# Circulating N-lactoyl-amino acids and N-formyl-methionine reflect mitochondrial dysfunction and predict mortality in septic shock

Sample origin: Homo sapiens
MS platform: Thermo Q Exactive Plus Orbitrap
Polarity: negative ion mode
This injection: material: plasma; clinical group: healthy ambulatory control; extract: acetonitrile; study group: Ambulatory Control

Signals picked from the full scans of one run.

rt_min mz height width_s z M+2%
9.12 372.970 3.3e4 38 - -
9.12 160.025 2.7e4 61 - -
9.14 343.974 1.7e5 52 - -
9.14 191.011 9.3e4 50 - -
9.14 86.001 4.1e4 44 - -
9.14 191.056 2.8e4 204 - -
9.14 351.869 2.4e4 55 - -
9.16 116.929 8.0e5 80 - -
9.16 463.954 1.8e5 67 1 -
9.16 343.978 1.6e5 43 - -
9.16 343.004 1.6e5 53 - -
9.16 461.965 1.3e5 64 - -
9.16 300.005 7.3e4 47 - -
9.16 293.088 5.7e4 52 - -
9.16 477.939 4.4e4 56 - -
9.16 523.975 3.9e4 65 - -
9.16 343.961 2.7e4 46 - -
9.16 561.931 2.6e4 91 - -
9.16 343.924 2.6e4 25 - -
9.18 103.920 4.6e4 39 - -
9.18 504.012 3.5e4 61 - -
9.18 293.998 3.2e4 48 - -
9.18 483.946 2.8e4 62 - -
9.20 351.012 5.5e4 173 - -
9.22 273.891 1.2e5 56 - -
9.22 191.027 7.4e4 67 - -
9.22 543.968 6.6e4 57 - -
9.22 344.030 3.9e4 47 - -
9.22 343.785 3.9e4 18 - -
9.22 234.872 3.5e4 53 - -
9.24 288.950 4.0e4 103 - -
9.26 465.991 7.1e4 72 - -
9.28 91.030 2.1e5 14 - -
9.28 313.004 2.5e4 91 - -
9.31 118.999 3.0e4 101 - -
9.35 120.057 3.5e4 113 - -
9.41 625.971 3.0e4 66 - -
9.52 122.025 6.6e4 218 - -
9.54 91.030 2.0e5 44 - -
9.60 191.108 2.5e4 13 - -
9.62 255.881 3.7e4 93 - -
9.69 78.959 4.2e5 348 - -
9.82 278.987 3.0e4 227 - -
9.82 172.950 2.7e4 156 - -
9.97 270.943 2.6e4 168 - -
9.99 200.955 4.7e4 236 - -
10.08 147.947 3.4e4 237 - -
10.10 172.966 2.8e4 65 - -
10.12 172.951 2.8e4 53 - -
10.16 91.030 2.0e5 23 - -
10.19 344.959 4.1e4 205 - -
10.19 276.950 4.0e4 250 - -
10.21 172.964 2.5e4 65 - -
10.27 263.013 1.1e5 253 - -
10.27 172.951 3.0e4 35 - -
10.27 237.092 2.6e4 160 - -
10.32 328.984 7.3e4 211 - -
10.45 98.949 4.9e4 129 - -
10.49 320.914 2.6e4 164 - -
10.53 282.958 1.7e5 251 - -
10.53 127.001 2.5e4 184 - -
10.56 91.030 1.9e5 14 - -
10.56 340.924 3.2e4 104 - -
10.58 247.990 4.7e4 169 - -
10.60 172.951 3.0e4 55 - -
10.66 345.015 5.0e4 190 - -
10.66 410.988 2.7e4 119 - -
10.69 122.025 5.4e4 35 - -
10.90 91.030 1.6e5 22 - -
11.04 122.025 5.4e4 5 - -
11.12 446.964 2.8e4 149 - -
11.14 122.025 5.6e4 14 - -
11.14 314.906 3.5e4 167 - -
11.17 298.932 1.1e5 259 - -
11.17 364.961 8.5e4 177 - -
11.17 380.935 5.7e4 167 - -
11.17 360.990 2.4e4 157 - -
11.19 305.023 9.2e4 293 - -
11.19 313.931 7.4e4 337 - -
11.19 256.950 5.9e4 227 - -
11.19 360.935 3.7e4 206 - -
11.23 387.027 3.4e4 220 - -
11.25 260.976 2.3e5 269 - -
11.25 223.020 1.9e5 382 - -
11.25 336.888 2.6e4 81 - -
11.27 91.030 1.6e5 18 - -
11.27 194.947 9.3e4 269 - -
11.32 278.932 5.8e4 214 - -
11.34 216.929 1.1e5 210 - -
11.34 198.918 3.2e4 206 - -
11.41 178.973 5.4e5 247 - -
11.41 276.895 3.5e4 167 - -
11.49 122.025 5.9e4 24 - -
11.58 91.030 1.4e5 8 - -
11.60 191.011 4.2e4 73 - -
11.60 198.984 3.7e4 248 - -
11.67 191.029 3.8e4 128 - -
11.75 246.950 6.8e4 135 - -
11.75 254.914 3.1e4 152 - -
11.75 175.947 3.1e4 195 - -
11.82 174.947 4.8e5 293 - -
11.86 91.030 1.4e5 14 - -
11.86 176.936 4.0e4 203 - -
11.99 92.035 8.2e5 489 - -
12.04 77.016 3.9e4 393 - -
12.19 191.012 4.3e4 106 - -
12.23 191.012 3.1e4 89 - -
12.37 234.914 8.8e4 130 - -
12.41 284.920 2.6e4 221 - -
12.43 196.910 4.0e4 232 - -
12.63 118.918 7.2e4 100 - -
12.67 252.924 1.6e5 135 - -
12.67 330.902 4.3e4 118 - -
12.67 312.891 4.3e4 113 - -
12.76 73.030 3.3e5 5 - -
13.31 172.952 4.7e4 22 - -
13.48 255.881 3.1e4 85 - -
13.51 135.030 7.0e4 30 - -
13.55 196.903 1.0e5 249 - -
13.59 91.030 1.3e5 57 - -
13.64 350.861 7.1e4 211 - -
13.70 273.891 7.5e4 113 - -
13.70 172.950 4.1e4 50 - -
13.72 130.061 4.3e4 285 - -
13.79 135.030 6.7e4 75 - -
13.88 236.971 7.1e4 100 - -
13.97 234.976 2.6e5 140 - -
14.10 176.843 2.5e4 30 - -
14.12 293.176 4.3e5 9 1 -
14.12 370.869 1.0e5 114 - -
14.12 467.141 8.0e4 9 1 -
14.12 141.021 3.2e4 7 - -
14.12 272.895 2.5e4 101 - -
14.16 140.025 2.9e4 8 - -
14.16 185.155 2.4e4 12 - -
14.18 91.030 3.3e5 9 - -
14.20 227.202 1.3e5 7 - -
14.20 122.025 7.5e4 153 - -
14.20 246.958 4.5e4 221 - -
14.20 271.228 3.9e4 7 - -
14.20 269.212 3.1e4 5 - -
14.23 325.184 2.2e5 6 - -
14.23 311.169 1.8e5 5 - -
14.23 241.217 8.6e4 4 - -
14.23 297.244 4.7e4 5 - -
14.23 299.259 4.2e4 6 - -
14.25 106.041 1.7e5 22 - -
14.25 130.041 1.2e5 10 - -
14.25 120.057 1.1e5 14 - -
14.25 339.200 1.0e5 5 - -
14.25 281.249 8.9e4 5 - -
14.25 116.025 7.8e4 10 - -
14.25 269.249 5.3e4 5 - -
14.25 172.950 5.2e4 48 - -
14.25 145.052 3.0e4 7 - -
14.25 148.052 2.5e4 30 - -
14.27 91.030 4.3e5 13 - -
14.27 352.213 1.6e5 5 1 -
14.27 220.971 1.3e5 108 - -
14.27 144.057 7.8e4 10 - -
14.27 228.005 6.6e4 83 - -
14.27 132.057 6.6e4 14 - -
14.27 235.122 5.8e4 6 - -
14.27 181.052 4.0e4 10 - -
14.27 117.046 3.7e4 14 - -
14.27 92.975 3.3e4 429 - -
14.27 221.155 3.2e4 9 - -
14.27 147.947 2.8e4 53 - -
14.27 169.052 2.4e4 12 - -
14.29 227.005 7.2e5 98 - -
14.29 244.961 1.6e5 106 - -
14.29 142.041 9.6e4 12 - -
14.29 344.006 9.6e4 180 - -
14.29 134.047 8.3e4 27 - -
14.29 156.057 5.7e4 10 - -
14.29 222.968 5.6e4 110 - -
14.29 292.192 4.3e4 6 - -
14.29 175.954 3.6e4 91 - -
14.29 105.047 3.4e4 56 - -
14.29 170.073 2.7e4 5 - -
14.31 285.990 1.0e5 53 - -
14.31 365.988 2.7e4 134 - -
14.33 288.899 2.5e4 47 - -
14.33 328.959 2.5e4 70 - -
14.36 233.978 1.2e5 123 - -
14.36 344.959 2.5e4 31 - -
14.38 292.946 3.1e5 132 - -
14.40 304.928 1.8e5 78 - -
14.40 167.983 1.3e5 66 - -
14.40 234.922 1.0e5 127 - -
14.40 391.289 8.4e4 10 1 -
14.40 229.002 5.5e4 70 - -
14.42 172.951 6.5e4 25 - -
14.42 172.964 4.7e4 71 - -
14.42 167.987 3.0e4 61 - -
14.42 245.961 2.6e4 62 - -
14.44 262.955 8.1e4 53 - -
14.44 189.089 4.2e4 18 - -
14.44 330.990 3.9e4 45 - -
14.44 358.947 3.3e4 49 - -
14.46 214.969 4.2e4 127 - -
14.46 351.012 3.5e4 40 - -
14.49 233.924 1.7e5 114 1 -
14.49 155.947 1.3e5 87 - -
14.49 336.964 7.0e4 56 - -
14.49 172.966 6.2e4 108 - -
14.49 196.984 4.7e4 58 - -
14.49 328.985 4.3e4 28 - -
14.49 286.974 4.1e4 34 - -
14.51 181.010 3.9e5 57 1 -
14.51 246.981 1.6e5 51 - -
14.51 226.951 5.9e4 78 - -
14.51 305.927 3.9e4 69 - -
14.51 294.943 3.4e4 125 - -
14.51 268.902 2.8e4 114 - -
14.51 306.925 2.6e4 65 - -
14.53 174.955 6.1e5 129 - -
14.53 168.981 8.6e4 79 - -
14.53 293.945 5.1e4 120 - -
14.53 352.937 2.7e4 57 - -
14.53 302.948 2.6e4 54 - -
14.55 119.017 6.8e5 22 - -
14.55 164.012 4.8e4 43 - -
14.55 178.984 4.5e4 66 - -
14.55 397.045 2.4e4 35 - -
14.57 329.031 7.0e4 47 - -
14.64 330.956 2.4e4 67 - -
14.68 136.936 4.4e4 85 - -
14.70 257.016 1.0e5 56 - -
14.72 313.053 9.9e4 38 1 -
14.72 374.328 6.7e4 10 - -
14.72 268.998 4.2e4 45 - -
14.72 376.307 3.0e4 9 - -
14.77 254.961 3.7e5 58 - -
14.77 348.935 9.2e4 34 - -
14.77 156.944 7.7e4 90 - -
14.77 293.891 7.6e4 69 - -
14.77 172.950 6.3e4 48 - -
14.77 190.036 5.4e4 25 - -
14.77 381.978 5.0e4 51 - -
14.77 294.889 4.8e4 65 - -
14.77 316.981 4.1e4 114 - -
14.77 257.961 3.8e4 56 - -
14.77 371.869 2.8e4 110 - -
14.79 310.902 5.3e5 82 - -
14.79 292.892 3.7e5 73 - -
14.79 256.962 2.0e5 57 - -
14.79 311.902 1.0e5 85 - -
14.79 248.987 9.5e4 56 - -
14.79 334.939 8.4e4 52 1 -
14.79 396.866 5.9e4 30 - -
14.79 184.995 5.9e4 66 - -
14.79 360.935 5.6e4 40 - -
14.79 474.843 5.2e4 27 1 -
14.79 364.889 5.1e4 115 - -
14.79 417.906 4.2e4 39 - -
14.79 374.895 3.2e4 48 - -
14.79 255.960 3.2e4 65 - -
14.79 237.872 2.7e4 23 - -
14.79 178.072 2.5e4 66 - -
14.79 234.983 2.4e4 98 - -
14.81 286.912 3.0e5 124 - -
14.81 198.991 9.5e4 64 - -
14.81 252.979 6.3e4 75 - -
14.81 240.871 4.8e4 16 - -
14.81 278.998 4.7e4 53 - -
14.81 238.870 3.1e4 19 - -
14.81 234.872 3.1e4 12 - -
14.83 312.899 7.0e4 81 - -
14.83 74.025 6.6e4 19 - -
14.83 414.876 5.4e4 32 - -
14.83 258.958 2.7e4 57 - -
14.83 338.964 2.5e4 58 - -
14.85 197.994 1.3e5 64 - -
14.85 212.929 4.0e4 44 - -
14.85 347.939 2.5e4 22 - -
14.87 250.982 1.5e5 82 - -
14.87 287.912 5.2e4 111 - -
14.90 336.899 5.1e5 47 - -
14.90 288.909 1.4e5 123 - -
14.90 418.902 1.4e5 45 - -
14.90 316.928 2.9e4 49 - -
14.90 478.869 2.5e4 31 - -
14.94 82.954 9.0e4 29 - -
14.94 500.905 2.6e4 49 - -
14.96 74.025 6.5e4 12 - -
14.96 276.943 6.4e4 49 - -
14.96 84.951 3.5e4 31 - -
14.98 270.935 6.0e4 60 - -
15.00 419.902 3.9e4 48 - -
15.00 270.969 2.5e4 52 - -
15.03 440.885 4.1e4 52 - -
15.03 382.971 3.8e4 39 - -
15.20 74.025 7.0e4 14 - -
